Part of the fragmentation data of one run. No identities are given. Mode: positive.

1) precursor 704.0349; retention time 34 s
82.9462 (5), 87.0912 (5), 289.9658 (5), 409.1076 (9), 447.1436 (5), 455.9978 (5), 606.0427 (5), 644.0046 (100), 645.0042 (26), 666.1531 (6)

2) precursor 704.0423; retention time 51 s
80.9496 (5), 309.9620 (4), 644.0095 (100), 645.0155 (23), 647.0208 (4)

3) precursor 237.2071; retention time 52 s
105.0388 (48), 131.0841 (42), 133.0669 (44), 133.0995 (76), 135.1086 (41), 149.0609 (65), 149.0961 (50), 163.0747 (100), 177.0030 (48), 221.1549 (42)

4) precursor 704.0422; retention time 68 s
82.9456 (6), 176.9071 (10), 296.1974 (6), 373.0707 (9), 540.0021 (7), 602.0303 (13), 641.9566 (6), 644.0125 (100), 644.1226 (6), 645.0245 (22)

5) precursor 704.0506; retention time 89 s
289.9452 (8), 351.8467 (8), 490.1357 (8), 572.9758 (8), 581.9957 (12), 605.7465 (8), 644.0071 (100), 644.1222 (9), 644.8837 (9), 645.0064 (30)

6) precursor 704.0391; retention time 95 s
88.1092 (6), 433.1674 (10), 491.7774 (6), 602.0336 (8), 622.0179 (6), 623.0133 (6), 635.5645 (7), 644.0173 (100), 644.1140 (6), 645.0208 (20)

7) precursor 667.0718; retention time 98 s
132.9917 (8), 192.9753 (8), 248.9871 (7), 267.9565 (11), 394.9557 (9), 418.9694 (12), 437.8763 (9), 488.7910 (10), 493.3489 (9), 622.0355 (100)

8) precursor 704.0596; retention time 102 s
85.0775 (9), 242.9738 (7), 319.9576 (7), 496.9502 (6), 535.0502 (8), 546.9281 (7), 597.9301 (7), 603.0193 (7), 644.0130 (100), 645.0162 (13)

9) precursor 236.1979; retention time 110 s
107.0881 (10), 113.0587 (8), 133.0991 (11), 136.1171 (7), 143.0759 (7), 149.0620 (9), 150.1312 (11), 193.0492 (8), 214.9742 (8), 236.1990 (100)

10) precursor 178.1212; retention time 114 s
84.9570 (4), 91.0541 (12), 98.9164 (3), 119.0479 (11), 120.0518 (4), 150.0560 (4), 159.9701 (4), 178.1222 (100)

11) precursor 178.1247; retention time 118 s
118.9221 (2), 119.0474 (22), 120.9798 (2), 133.1766 (5), 151.0195 (2), 178.1226 (100)

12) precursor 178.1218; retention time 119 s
91.0507 (3), 119.0502 (24), 131.9995 (4), 178.1238 (100)

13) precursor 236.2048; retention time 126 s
113.0590 (10), 137.0951 (8), 178.0442 (6), 179.0688 (6), 181.9523 (9), 203.9306 (6), 207.1494 (7), 217.1035 (8), 230.0006 (8), 236.2022 (100)

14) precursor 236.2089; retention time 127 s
113.0602 (100), 133.0719 (32), 133.1036 (30), 161.0168 (44), 191.0242 (43), 203.1725 (33), 203.1866 (45), 209.1131 (32), 211.1669 (40), 219.0586 (32)

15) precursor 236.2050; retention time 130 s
113.0636 (63), 133.0949 (39), 147.1169 (43), 149.0652 (36), 150.1289 (100), 176.0765 (50), 217.0963 (50), 219.1716 (79), 221.9670 (38), 234.1882 (50)

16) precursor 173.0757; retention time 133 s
108.9840 (11), 130.9948 (11), 131.0531 (6), 149.0018 (10), 150.0115 (18), 151.0209 (12), 156.1025 (8), 173.0783 (100)

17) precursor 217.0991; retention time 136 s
155.0670 (100), 173.0784 (52), 174.0148 (61), 193.0000 (41), 194.9516 (55)

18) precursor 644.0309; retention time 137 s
194.9671 (97), 276.9604 (87), 301.8234 (100), 344.8241 (81), 353.8933 (69), 373.9250 (75), 389.8576 (69), 440.8935 (81), 460.9721 (78), 508.9820 (72)

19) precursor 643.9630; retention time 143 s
135.0040 (100), 244.9516 (42), 250.1536 (55), 358.9969 (49), 410.8968 (100), 458.0152 (40), 471.0904 (62), 542.8807 (49), 565.1871 (51), 586.8023 (44)

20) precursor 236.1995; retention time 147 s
133.0921 (11), 151.1300 (7), 178.0431 (9), 201.1582 (10), 204.1730 (5), 236.1985 (100)

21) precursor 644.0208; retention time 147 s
256.8561 (25), 314.9279 (23), 332.9385 (25), 372.9459 (27), 386.7682 (100), 436.9098 (29), 494.9994 (24), 534.9617 (25), 641.0185 (53), 642.5134 (45)

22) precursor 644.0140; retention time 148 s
318.8447 (5), 337.1685 (7), 372.9539 (7), 441.2964 (5), 451.8430 (7), 463.9161 (7), 553.7818 (7), 564.2787 (10), 614.8199 (6), 644.0103 (100)

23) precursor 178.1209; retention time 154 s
106.0062 (13), 117.0659 (6), 119.0490 (19), 131.9682 (5), 151.0188 (5), 178.1232 (100)

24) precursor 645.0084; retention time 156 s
135.0049 (43), 161.1368 (72), 239.1307 (35), 414.9619 (34), 472.8408 (34), 504.8981 (48), 508.9628 (31), 521.8895 (46), 608.3298 (100), 642.3010 (37)

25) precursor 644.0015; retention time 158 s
247.1775 (65), 308.0185 (88), 353.0257 (76), 393.0202 (100), 393.8853 (88), 588.3105 (65), 598.8284 (82), 618.2089 (71), 635.8381 (65), 636.1780 (82)

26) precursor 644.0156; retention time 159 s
281.1326 (6), 389.0103 (6), 429.0341 (7), 514.0647 (6), 514.9675 (7), 584.9977 (10), 589.1918 (8), 610.0483 (8), 630.2100 (7), 644.0099 (100)

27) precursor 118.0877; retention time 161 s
85.4766 (10), 118.0868 (100)

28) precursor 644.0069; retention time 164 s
89.0606 (8), 177.1217 (9), 233.8291 (9), 331.0721 (8), 419.2661 (7), 470.0559 (8), 502.3124 (9), 521.0473 (8), 585.9524 (7), 644.0165 (100)

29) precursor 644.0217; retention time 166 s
317.1812 (72), 328.8769 (74), 353.2099 (72), 434.8644 (100), 468.8772 (85), 509.2451 (72), 509.8508 (69), 519.9272 (62), 593.8081 (92), 624.9838 (67)

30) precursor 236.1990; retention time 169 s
100.0448 (10), 123.1147 (8), 151.1332 (5), 152.9454 (6), 157.1110 (9), 165.1494 (6), 179.1049 (6), 219.1227 (6), 230.1317 (9), 236.2012 (100)

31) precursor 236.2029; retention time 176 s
87.0383 (6), 93.0689 (5), 113.0630 (5), 150.1314 (11), 177.1706 (4), 236.2020 (100)

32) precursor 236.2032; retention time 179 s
80.9483 (8), 87.0418 (8), 113.0611 (12), 133.0973 (8), 160.1197 (7), 177.1174 (7), 199.9441 (10), 201.0765 (8), 217.0381 (7), 236.2035 (100)

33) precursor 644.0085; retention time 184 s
125.0069 (10), 152.1248 (7), 296.9404 (7), 321.8194 (7), 325.1059 (7), 378.8790 (7), 481.0921 (8), 528.9946 (7), 584.9752 (8), 644.0074 (100)

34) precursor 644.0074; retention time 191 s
164.0867 (9), 184.9733 (10), 366.9615 (9), 410.8453 (11), 489.8912 (11), 582.2600 (9), 600.9599 (9), 614.0033 (11), 638.8345 (10), 644.0127 (100)

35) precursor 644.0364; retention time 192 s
89.0598 (70), 175.0365 (64), 208.9707 (66), 316.1141 (55), 377.1140 (59), 413.0452 (73), 497.9671 (57), 582.1503 (55), 618.8806 (100), 624.9122 (59)

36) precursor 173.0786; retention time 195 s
102.9377 (3), 107.9885 (3), 114.0628 (4), 125.9871 (9), 131.9966 (3), 150.0130 (4), 156.1138 (5), 157.0223 (3), 173.0781 (100)

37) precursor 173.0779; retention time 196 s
87.0450 (12), 88.0511 (7), 130.1641 (6), 150.0134 (23), 154.0941 (5), 173.0784 (100)

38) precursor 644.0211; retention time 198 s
131.0086 (97), 140.0649 (77), 329.9654 (91), 335.9400 (77), 338.9411 (89), 351.0128 (80), 360.8535 (66), 424.9384 (100), 443.9258 (57), 588.1203 (69)

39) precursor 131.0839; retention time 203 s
86.0973 (16), 99.0427 (7), 102.0134 (10), 104.0087 (5), 116.0614 (10), 131.0850 (100)

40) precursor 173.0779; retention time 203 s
104.0084 (5), 108.9856 (6), 120.0269 (7), 150.0159 (18), 151.0543 (6), 173.0767 (100)

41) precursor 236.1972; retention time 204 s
134.1041 (5), 135.0786 (6), 175.1319 (8), 221.1334 (7), 222.0325 (4), 236.2009 (100)

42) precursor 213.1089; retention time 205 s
84.9366 (11), 89.0607 (17), 133.0841 (15), 143.9960 (8), 151.1497 (9), 155.1198 (10), 158.0241 (13), 195.1234 (100), 196.1306 (13), 213.1089 (23)

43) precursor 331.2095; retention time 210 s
80.9495 (5), 135.0061 (7), 149.0552 (5), 211.0261 (6), 223.0279 (5), 232.1348 (4), 241.1966 (6), 310.0800 (5), 329.1946 (9), 331.2109 (100)

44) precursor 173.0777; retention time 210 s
109.0983 (6), 145.0782 (7), 150.0128 (7), 173.0774 (100)

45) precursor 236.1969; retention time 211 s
95.0873 (8), 113.0568 (7), 115.0395 (6), 119.0872 (5), 133.0966 (6), 134.0699 (5), 149.1368 (7), 175.1462 (9), 195.0446 (5), 236.1997 (100)

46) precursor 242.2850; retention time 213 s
130.1607 (47), 130.9715 (55), 142.1551 (100), 143.1157 (52), 143.1599 (47), 148.0168 (68), 162.1369 (35), 178.9699 (40), 186.2183 (65), 200.9907 (45)

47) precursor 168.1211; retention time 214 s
84.9602 (8), 89.0618 (17), 102.9717 (5), 125.9876 (16), 133.0900 (16), 141.0234 (9), 143.9955 (5), 151.0670 (6), 151.0966 (100), 168.1231 (6)

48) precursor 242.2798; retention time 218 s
101.0631 (51), 132.9744 (60), 142.1570 (78), 143.1069 (49), 161.1304 (47), 163.1099 (51), 177.9827 (58), 187.2257 (100), 194.9620 (62), 213.1375 (64)

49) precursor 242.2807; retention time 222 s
95.0932 (8), 97.0570 (12), 115.0000 (10), 142.1587 (24), 158.0035 (6), 184.2015 (11), 186.2200 (29), 186.9991 (11), 242.2840 (100)

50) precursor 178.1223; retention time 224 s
119.0471 (29), 129.0702 (6), 133.1023 (10), 135.0790 (8), 149.9285 (5), 178.1201 (100)

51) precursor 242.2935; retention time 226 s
135.0397 (50), 142.1604 (45), 148.0176 (52), 179.1424 (69), 184.2067 (57), 186.2194 (48), 202.0098 (55), 207.1756 (60), 223.1030 (100)

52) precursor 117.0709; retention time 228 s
98.0571 (22), 117.0722 (100)

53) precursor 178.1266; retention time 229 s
89.0608 (9), 119.0478 (28), 121.0511 (6), 121.1073 (6), 178.1238 (100)

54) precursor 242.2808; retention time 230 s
125.0920 (4), 135.0812 (4), 142.1537 (5), 186.2235 (11), 207.1366 (4), 209.1456 (3), 223.1854 (7), 224.1225 (5), 242.2845 (100)

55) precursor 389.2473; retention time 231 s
149.0253 (30), 213.0674 (8), 227.1425 (10), 255.2263 (8), 270.9797 (8), 325.2797 (8), 331.1855 (7), 348.1724 (9), 349.0193 (7), 389.2486 (100)

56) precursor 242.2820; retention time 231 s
82.9446 (6), 144.1012 (7), 149.1338 (6), 165.0914 (7), 174.0680 (7), 185.2061 (8), 186.2218 (17), 193.1220 (6), 198.0365 (6), 242.2845 (100)

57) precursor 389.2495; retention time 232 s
89.0568 (7), 149.0270 (21), 180.8929 (8), 204.0976 (7), 244.9785 (12), 245.9706 (8), 281.2259 (10), 297.0148 (7), 351.0657 (7), 389.2515 (100)

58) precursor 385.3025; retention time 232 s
117.0899 (26), 119.0434 (6), 175.1348 (42), 202.1245 (6), 223.1320 (6), 233.1724 (16), 292.2301 (6), 337.1759 (6), 367.2679 (100), 368.2682 (6)

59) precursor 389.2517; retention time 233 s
135.0012 (14), 149.0247 (19), 165.1670 (12), 173.0796 (11), 267.2671 (11), 300.9222 (11), 353.2535 (9), 355.1478 (13), 387.2291 (13), 389.2498 (100)

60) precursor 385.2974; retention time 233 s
117.0911 (82), 175.1329 (18), 176.1418 (13), 233.1719 (16), 251.1814 (8), 257.1700 (9), 367.0018 (13), 367.2696 (100), 368.2684 (9), 371.2218 (11)

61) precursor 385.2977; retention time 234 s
117.0894 (63), 139.0770 (8), 175.1313 (35), 238.9807 (7), 251.1869 (11), 257.1752 (9), 264.0173 (7), 321.0217 (8), 367.2691 (100), 368.2592 (8)

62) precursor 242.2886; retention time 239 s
121.1000 (66), 142.1602 (68), 143.0627 (30), 160.9664 (30), 161.1326 (35), 184.2074 (100), 186.2218 (63), 209.0564 (24)

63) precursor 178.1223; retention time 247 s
91.0546 (12), 119.0507 (22), 161.0963 (5), 168.9469 (4), 178.1206 (100)

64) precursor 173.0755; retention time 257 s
131.9303 (8), 133.9740 (9), 135.0762 (12), 138.0582 (11), 151.9353 (5), 173.0789 (100)

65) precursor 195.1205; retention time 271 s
80.9475 (6), 87.0404 (8), 89.0595 (35), 133.0827 (19), 135.0449 (29), 145.0653 (9), 152.9368 (9), 153.9458 (7), 179.0878 (6), 195.1212 (100)

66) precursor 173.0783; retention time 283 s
91.0531 (11), 132.0002 (5), 149.0255 (12), 150.0160 (6), 173.0810 (100)

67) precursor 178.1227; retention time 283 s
91.0546 (9), 93.0723 (9), 119.0484 (34), 178.1200 (100)

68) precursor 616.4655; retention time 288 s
229.9256 (47), 243.9437 (53), 245.9348 (100), 246.9236 (67), 267.9381 (46), 274.9247 (53), 289.9400 (49), 290.9268 (46), 475.9950 (43), 540.0013 (53)

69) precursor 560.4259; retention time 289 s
117.0907 (100), 175.1338 (64), 176.1383 (11), 233.1748 (53), 291.2150 (22), 349.2630 (10), 465.3273 (9), 541.3929 (73), 542.4008 (26), 558.4216 (96)

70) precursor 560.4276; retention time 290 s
117.0907 (77), 135.0030 (7), 175.1332 (33), 233.1749 (32), 291.2177 (34), 367.2699 (11), 541.3932 (58), 542.3961 (38), 558.4194 (100), 560.4291 (8)

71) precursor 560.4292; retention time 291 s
117.0904 (100), 118.0932 (10), 175.1325 (65), 233.1719 (24), 349.2551 (12), 541.3981 (62), 542.3989 (26), 543.4116 (9), 558.4211 (86), 560.4216 (12)

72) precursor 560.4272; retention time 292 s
117.0706 (11), 117.0901 (43), 175.1334 (60), 233.1741 (49), 349.2596 (10), 483.3475 (12), 541.3928 (56), 542.4041 (28), 558.4230 (100), 560.4283 (8)

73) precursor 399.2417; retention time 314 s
101.0972 (25), 124.9988 (14), 143.0145 (11), 199.0724 (77), 216.1103 (8), 225.0919 (8), 231.0517 (8), 264.1693 (8), 299.1606 (100), 311.2889 (11)

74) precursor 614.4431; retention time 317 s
115.0748 (46), 146.0788 (9), 177.1272 (9), 233.1728 (23), 367.0563 (10), 425.3170 (10), 576.0230 (13), 599.4327 (13), 612.4099 (11), 614.4449 (100)

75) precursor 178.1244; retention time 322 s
106.0120 (13), 114.9629 (5), 119.0498 (34), 137.1335 (13), 162.0943 (8), 178.1231 (100)

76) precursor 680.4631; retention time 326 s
130.0812 (32), 199.1519 (26), 233.2195 (24), 242.2836 (26), 272.9334 (25), 279.0343 (29), 287.1315 (26), 664.4644 (26), 677.4515 (37), 680.4697 (100)

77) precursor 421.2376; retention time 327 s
133.0365 (64), 137.0184 (62), 149.0225 (62), 175.1254 (100), 203.0382 (60), 221.0549 (77), 229.1255 (79), 317.2625 (62), 321.0880 (70), 321.1408 (98)

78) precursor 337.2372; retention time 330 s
101.0598 (9), 153.0535 (9), 182.1472 (9), 256.1252 (12), 295.2065 (9), 313.1967 (9), 335.0187 (10), 335.1623 (61), 335.2164 (19), 337.2323 (100)

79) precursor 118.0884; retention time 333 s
90.0366 (5), 118.0865 (100)

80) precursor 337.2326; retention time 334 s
89.0599 (7), 125.0221 (12), 179.0941 (7), 183.1371 (7), 186.1549 (8), 277.0973 (7), 319.3055 (11), 335.1663 (17), 335.2137 (8), 337.2369 (100)

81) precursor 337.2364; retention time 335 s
90.0672 (9), 125.0199 (8), 135.0044 (11), 157.0826 (8), 217.2777 (11), 232.9289 (9), 247.1237 (7), 265.1770 (7), 335.1628 (9), 337.2330 (100)

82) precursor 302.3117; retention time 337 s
95.0849 (66), 99.9850 (61), 113.0652 (100), 133.0858 (61), 139.1107 (93), 171.1195 (73), 222.1138 (80), 248.2095 (95), 265.2148 (56), 269.0254 (59)

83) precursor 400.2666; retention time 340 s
83.0849 (9), 98.9845 (9), 101.0977 (13), 143.0067 (12), 163.8249 (7), 199.0733 (68), 200.0768 (7), 264.2421 (6), 271.1205 (5), 299.1619 (100)

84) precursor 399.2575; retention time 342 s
83.0846 (6), 101.0958 (22), 102.1004 (6), 199.0724 (74), 200.0776 (9), 299.1613 (100), 300.1566 (8), 379.3242 (6), 380.3231 (6), 397.3208 (7)

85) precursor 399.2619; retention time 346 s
98.9844 (10), 101.0964 (37), 135.0061 (11), 143.0151 (10), 199.0714 (50), 225.0912 (10), 299.1634 (100), 300.1626 (10), 379.3208 (10), 380.3108 (10)

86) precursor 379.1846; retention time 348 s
133.0858 (9), 137.0959 (11), 156.1345 (9), 177.1133 (13), 195.1095 (10), 206.9639 (16), 239.1542 (23), 245.1124 (8), 335.2888 (11), 379.1897 (100)

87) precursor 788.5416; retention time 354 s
101.0937 (18), 117.0916 (100), 175.1353 (31), 176.1390 (27), 233.1754 (28), 252.1872 (20), 343.0601 (18), 773.5518 (27), 785.4039 (20), 788.5379 (48)

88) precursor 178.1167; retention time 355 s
119.0481 (100), 121.0636 (15), 131.0027 (21)

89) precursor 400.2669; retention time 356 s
101.0964 (15), 139.1125 (4), 143.0130 (9), 199.0726 (77), 219.1742 (4), 296.2931 (16), 299.1638 (100), 300.1708 (26), 346.2547 (5), 380.3210 (9)

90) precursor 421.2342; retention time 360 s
133.0834 (7), 146.9912 (6), 149.0217 (6), 151.0946 (9), 163.1570 (6), 309.6987 (7), 321.1494 (22), 322.9671 (6), 377.3281 (6), 421.2281 (100)

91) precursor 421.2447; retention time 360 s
143.0141 (48), 146.9811 (66), 195.1207 (66), 197.1112 (48), 223.1289 (49), 228.1497 (55), 286.9539 (44), 321.1417 (100), 331.2195 (49), 361.2933 (46)

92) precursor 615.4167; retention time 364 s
87.0442 (100), 184.9996 (18), 203.1270 (16), 274.7155 (24), 282.0116 (17), 308.2033 (18), 309.3307 (18), 366.7614 (18), 598.4141 (17), 615.4194 (34)

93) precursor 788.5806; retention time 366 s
87.0410 (100), 146.0772 (53), 198.9053 (67), 217.1645 (62), 231.1594 (53), 290.2031 (51), 351.7312 (73), 353.0320 (69), 400.2545 (62), 715.7288 (51)

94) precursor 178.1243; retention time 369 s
119.0508 (13), 178.1216 (100)

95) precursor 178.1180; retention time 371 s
119.0488 (14), 120.0516 (11), 157.0122 (5), 172.9409 (6), 178.1211 (100)

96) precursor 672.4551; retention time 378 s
87.0445 (17), 203.1283 (14), 269.1884 (10), 347.2271 (9), 371.1920 (11), 409.1697 (13), 491.1860 (10), 580.2418 (11), 637.4550 (11), 672.4547 (100)

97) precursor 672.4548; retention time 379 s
87.0431 (57), 101.0937 (10), 203.1077 (7), 203.1288 (8), 242.2845 (8), 332.2088 (10), 577.3000 (8), 625.9009 (10), 670.4348 (8), 672.4581 (100)

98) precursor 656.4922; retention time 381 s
89.0604 (14), 91.0706 (8), 99.0813 (18), 157.1210 (29), 161.0607 (8), 215.1656 (8), 227.1987 (61), 322.9604 (8), 639.4695 (11), 656.4919 (100)

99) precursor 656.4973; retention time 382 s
134.9996 (11), 157.1202 (28), 227.2010 (100), 273.2060 (17), 291.2306 (15), 477.1704 (12), 641.4196 (22), 653.6586 (12), 654.4145 (16), 656.4977 (100)

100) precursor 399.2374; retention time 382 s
83.0847 (17), 98.9844 (12), 101.0956 (36), 143.0105 (12), 199.0734 (52), 200.0760 (6), 243.0983 (6), 299.1614 (100), 379.3129 (6), 397.2747 (7)

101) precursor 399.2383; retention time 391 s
83.0857 (5), 101.0959 (44), 117.0679 (4), 143.0089 (6), 199.0722 (100), 297.1333 (4), 299.1609 (93), 300.1642 (10), 379.3168 (11), 397.2906 (4)

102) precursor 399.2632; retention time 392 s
83.0869 (5), 101.0960 (42), 143.0150 (7), 148.9461 (6), 199.0714 (89), 205.1686 (7), 225.0832 (7), 299.1617 (100), 299.2198 (5), 300.1683 (13)

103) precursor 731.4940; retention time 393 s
87.0450 (100), 113.1366 (17), 114.0673 (19), 139.0457 (18), 145.0878 (19), 162.1092 (16), 309.1811 (19), 330.3384 (16), 421.2387 (21), 731.5004 (36)

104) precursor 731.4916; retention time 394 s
87.0449 (100), 142.9473 (12), 171.0661 (9), 204.1334 (11), 255.2328 (10), 321.1496 (12), 413.9853 (10), 421.2439 (11), 728.8166 (9), 731.5009 (33)

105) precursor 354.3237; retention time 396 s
75.0253 (18), 95.0163 (18), 129.0703 (39), 131.0872 (22), 218.1086 (15), 313.2945 (35), 314.3015 (17), 331.3076 (100), 332.3070 (34), 335.2827 (15)

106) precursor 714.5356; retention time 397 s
99.0783 (20), 147.0479 (14), 157.1192 (22), 203.1294 (20), 215.1629 (24), 231.1832 (12), 337.2445 (15), 413.2338 (16), 668.1317 (12), 714.5314 (100)

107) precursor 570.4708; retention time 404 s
89.0606 (30), 133.0877 (72), 173.0853 (29), 177.1127 (32), 243.2817 (23), 305.0034 (24), 421.2273 (23), 552.3724 (20), 553.4328 (100), 554.4498 (34)

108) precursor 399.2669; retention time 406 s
101.0968 (17), 199.0732 (73), 243.0961 (8), 299.1608 (100), 300.1687 (7)

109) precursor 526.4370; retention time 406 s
89.0610 (15), 133.0845 (46), 177.1100 (13), 184.0704 (12), 242.2852 (12), 327.1984 (38), 509.4070 (100), 510.4140 (50), 511.4167 (16), 526.4319 (97)

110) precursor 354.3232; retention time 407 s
77.0054 (15), 85.0476 (16), 97.0476 (10), 117.0770 (12), 129.0684 (14), 313.2931 (27), 331.2999 (100), 332.3046 (21), 333.2968 (13), 354.3184 (41)

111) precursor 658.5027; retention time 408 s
89.0590 (20), 111.0330 (13), 133.0870 (20), 177.1132 (20), 194.0161 (12), 197.1036 (11), 227.2043 (15), 641.4911 (22), 642.4921 (14), 658.5089 (100)

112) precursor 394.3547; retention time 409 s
83.0882 (12), 89.0607 (68), 133.0815 (34), 195.1209 (100), 196.1246 (14), 207.2058 (11), 349.2984 (14), 377.3257 (99), 378.3311 (23), 394.3542 (14)

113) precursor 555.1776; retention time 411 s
207.0351 (50), 223.0652 (86), 225.0411 (76), 285.0100 (39), 299.0610 (63), 355.0681 (88), 356.0696 (38), 357.0643 (39), 371.1019 (100), 373.0976 (45)

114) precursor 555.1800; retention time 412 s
207.0309 (26), 223.0635 (95), 225.0431 (61), 285.0164 (35), 299.0660 (41), 355.0730 (68), 356.0665 (29), 371.1023 (100), 372.1053 (48), 373.0944 (33)

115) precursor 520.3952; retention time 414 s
87.0456 (18), 99.0802 (11), 117.0910 (100), 118.0956 (15), 124.0872 (12), 175.1334 (48), 193.1417 (13), 233.1696 (30), 262.1950 (22), 425.3144 (11)

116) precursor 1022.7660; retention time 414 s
87.0436 (10), 99.0844 (9), 117.0901 (9), 175.1285 (24), 380.9667 (8), 381.1020 (8), 417.1255 (7), 463.3094 (8), 1020.7029 (100), 1022.7577 (94)

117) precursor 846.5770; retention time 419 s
87.0449 (38), 101.1060 (9), 145.0857 (9), 203.1255 (9), 212.1335 (5), 224.0608 (5), 227.2039 (6), 234.1802 (6), 520.2474 (5), 846.5808 (100)

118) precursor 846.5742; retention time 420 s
87.0007 (10), 87.0446 (100), 88.0499 (11), 99.1188 (11), 115.0727 (11), 133.0919 (11), 175.1461 (10), 177.1140 (10), 449.1897 (12), 846.5689 (84)

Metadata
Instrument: maXis
Study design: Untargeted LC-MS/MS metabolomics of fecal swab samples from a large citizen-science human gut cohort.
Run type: blank
Project: AmericanGut3K dataset
Keywords: Fecal
